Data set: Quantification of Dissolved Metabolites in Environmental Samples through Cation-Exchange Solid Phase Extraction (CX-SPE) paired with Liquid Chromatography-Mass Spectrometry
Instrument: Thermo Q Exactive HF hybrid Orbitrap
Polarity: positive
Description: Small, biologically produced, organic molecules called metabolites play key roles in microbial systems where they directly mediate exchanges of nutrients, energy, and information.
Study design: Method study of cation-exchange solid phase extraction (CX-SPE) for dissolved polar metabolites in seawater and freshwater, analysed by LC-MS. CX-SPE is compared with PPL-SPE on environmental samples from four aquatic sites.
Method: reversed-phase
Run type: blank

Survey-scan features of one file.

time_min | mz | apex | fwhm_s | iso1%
9.57 | 267.091 | 1.5e5 | 4 | 38
9.57 | 297.083 | 1.0e5 | 3 | -
9.57 | 214.253 | 9.9e4 | 4 | -
9.57 | 135.081 | 1.0e5 | 3 | -
9.57 | 218.050 | 9.5e4 | 4 | -
9.58 | 514.317 | 3.1e5 | 3 | 31
9.58 | 437.194 | 2.8e5 | 3 | 27
9.58 | 247.596 | 1.9e5 | 3 | 30
9.58 | 119.086 | 1.6e5 | 3 | -
9.58 | 268.110 | 1.4e5 | 3 | 38
9.58 | 281.139 | 9.5e4 | 3 | -
9.58 | 612.375 | 8.6e4 | 2 | 36
9.58 | 319.133 | 7.9e4 | 5 | -
9.58 | 453.168 | 7.7e4 | 3 | -
9.59 | 297.243 | 6.5e4 | 5 | -
9.59 | 200.201 | 5.6e4 | 5 | -
9.59 | 488.099 | 5.0e4 | 2 | -
9.59 | 303.196 | 8.1e4 | 3 | -
9.59 | 222.528 | 7.6e4 | 5 | -
9.59 | 656.401 | 6.7e4 | 2 | -
9.59 | 258.279 | 4.8e4 | 4 | -
9.60 | 440.171 | 8.6e4 | 4 | -
9.61 | 124.041 | 1.1e5 | 4 | -
9.62 | 288.290 | 1.5e5 | 3 | -
9.62 | 277.217 | 8.9e4 | 6 | -
9.63 | 352.155 | 9.7e4 | 4 | -
9.63 | 222.525 | 8.2e4 | 12 | -
9.64 | 297.073 | 2.1e5 | 5 | 15
9.64 | 294.957 | 4.8e4 | 62 | -
9.65 | 562.287 | 1.2e5 | 3 | 40
9.65 | 517.229 | 1.0e5 | 3 | 36
9.65 | 188.564 | 3.6e5 | 12 | -
9.65 | 534.256 | 2.1e5 | 3 | 28
9.65 | 539.211 | 8.6e4 | 4 | -
9.65 | 322.274 | 5.0e4 | 7 | -
9.66 | 124.041 | 1.3e5 | 1 | -
9.66 | 94.546 | 1.3e5 | 6 | -
9.66 | 278.091 | 5.8e4 | 3 | -
9.66 | 372.217 | 5.5e4 | 4 | -
9.66 | 111.538 | 4.8e4 | 4 | -
